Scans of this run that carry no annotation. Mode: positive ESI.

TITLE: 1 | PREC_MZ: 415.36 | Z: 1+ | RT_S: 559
151.076[999]
177.092[264]
191.107[222]
205.123[91]
57.071[69]
150.068[68]
71.086[64]
135.081[45]
64.074[40]
149.097[39]
400.170[35]
152.080[33]
85.102[29]
69.071[29]
163.076[27]
95.086[26]
165.092[24]
123.081[22]
81.071[21]
83.086[21]
97.102[18]
161.096[16]

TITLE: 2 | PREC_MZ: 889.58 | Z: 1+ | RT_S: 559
532.243[999]
531.240[559]
560.238[487]
504.248[328]
516.248[324]
559.235[292]
533.246[291]
592.264[288]
550.254[265]
486.241[227]
503.244[225]
515.244[224]
485.234[184]
549.248[170]
561.240[164]
591.260[153]
522.263[138]
610.274[120]
505.252[98]
551.258[97]
593.268[85]
476.211[83]

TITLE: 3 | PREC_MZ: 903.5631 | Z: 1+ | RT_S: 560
538.258[999]
565.245[782]
503.245[782]
537.251[690]
521.256[432]
547.235[246]
566.249[211]
504.250[194]
539.263[155]
465.228[142]
493.265[140]
607.255[139]
522.260[94]
466.238[93]
494.269[92]
477.271[92]
491.205[87]
581.278[83]
625.263[79]
519.241[75]
492.206[74]
548.241[73]

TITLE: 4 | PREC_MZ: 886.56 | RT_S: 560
531.240[999]
559.234[524]
503.245[401]
591.261[329]
515.245[329]
549.250[255]
485.234[228]
547.234[151]
521.260[121]
609.271[121]
475.210[108]
548.241[104]
541.224[84]
459.217[68]
486.203[55]
513.228[49]
477.225[49]
502.237[49]
607.256[47]
579.261[43]
536.240[39]
550.257[39]

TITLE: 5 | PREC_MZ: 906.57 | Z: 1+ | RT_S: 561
539.259[999]
538.255[698]
540.264[628]
504.248[532]
567.251[505]
566.248[492]
505.251[481]
522.258[328]
523.262[285]
503.243[274]
537.252[195]
549.242[190]
565.244[190]
548.239[160]
467.238[157]
568.255[146]
466.234[143]
521.254[135]
608.256[134]
541.268[128]
495.269[118]
609.261[118]

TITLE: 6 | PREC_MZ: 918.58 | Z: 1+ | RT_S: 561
551.266[999]
552.271[747]
553.278[177]
547.235[124]
479.249[94]
607.257[81]
579.264[81]
537.253[80]
503.249[68]
480.253[60]
535.234[60]
519.245[58]
563.229[52]
548.242[44]
493.267[42]
538.257[37]
641.261[36]
69.071[35]
523.240[35]
267.150[32]
613.269[31]
597.231[31]

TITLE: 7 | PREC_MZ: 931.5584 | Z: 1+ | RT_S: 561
547.235[999]
575.230[440]
607.256[411]
503.248[356]
635.252[250]
531.241[243]
501.231[224]
548.239[220]
519.242[149]
557.219[148]
537.253[142]
565.247[135]
475.208[128]
603.225[120]
529.224[113]
579.262[106]
520.249[77]
566.251[77]
491.204[77]
559.234[73]
502.204[73]
502.230[71]

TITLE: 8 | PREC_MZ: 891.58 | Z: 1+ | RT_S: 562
533.246[999]
534.249[655]
532.243[633]
561.241[496]
562.244[401]
517.251[334]
593.267[317]
505.251[308]
516.247[291]
560.238[290]
551.256[288]
504.248[277]
594.270[255]
486.238[241]
487.244[238]
518.255[226]
550.253[200]
506.255[190]
552.260[186]
531.240[184]
592.264[164]
488.252[135]

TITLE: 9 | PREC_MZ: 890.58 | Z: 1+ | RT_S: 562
532.243[999]
533.246[990]
561.241[523]
560.238[481]
504.248[361]
516.248[361]
531.240[344]
517.251[335]
593.267[323]
505.252[322]
550.253[300]
592.265[297]
486.239[278]
551.257[277]
487.247[216]
534.250[209]
515.243[205]
503.244[167]
559.235[166]
485.234[148]
549.247[133]
610.274[130]

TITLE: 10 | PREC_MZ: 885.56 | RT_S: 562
547.235[999]
503.245[787]
607.256[321]
579.261[297]
501.229[217]
549.251[161]
548.242[151]
534.227[124]
475.210[119]
502.238[95]
491.205[91]
521.262[86]
519.240[70]
531.240[58]
535.279[54]
477.220[49]
487.210[48]
529.225[40]
606.248[39]
446.249[36]
589.245[35]
520.249[32]

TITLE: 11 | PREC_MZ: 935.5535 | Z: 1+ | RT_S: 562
565.246[999]
519.243[626]
491.204[536]
623.253[485]
503.252[363]
563.231[331]
501.233[328]
551.231[311]
537.217[286]
492.213[283]
493.224[283]
521.219[228]
564.238[214]
536.248[206]
253.134[179]
566.249[178]
505.227[177]
535.229[162]
550.221[160]
69.071[159]
547.231[157]
595.250[155]

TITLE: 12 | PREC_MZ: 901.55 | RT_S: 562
565.245[999]
503.252[682]
519.241[658]
491.201[434]
563.230[380]
529.224[379]
501.232[359]
517.225[316]
499.216[240]
564.235[237]
492.214[236]
623.249[231]
537.257[209]
518.232[194]
535.243[174]
536.247[164]
547.234[159]
527.209[158]
69.071[120]
505.226[112]
551.230[110]
493.221[108]

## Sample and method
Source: Euphorbiaceae
Mass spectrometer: Q-Exactive Plus
Preparation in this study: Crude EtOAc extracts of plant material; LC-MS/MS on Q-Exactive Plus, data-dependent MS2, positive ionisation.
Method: Q-Exactive Plus, ddMS2, positive mode
Setting: New Caledonia
Material: plant crude extract
Extract: ethyl acetate
Study: New Caledonian Euphorbiaceae part2
MassIVE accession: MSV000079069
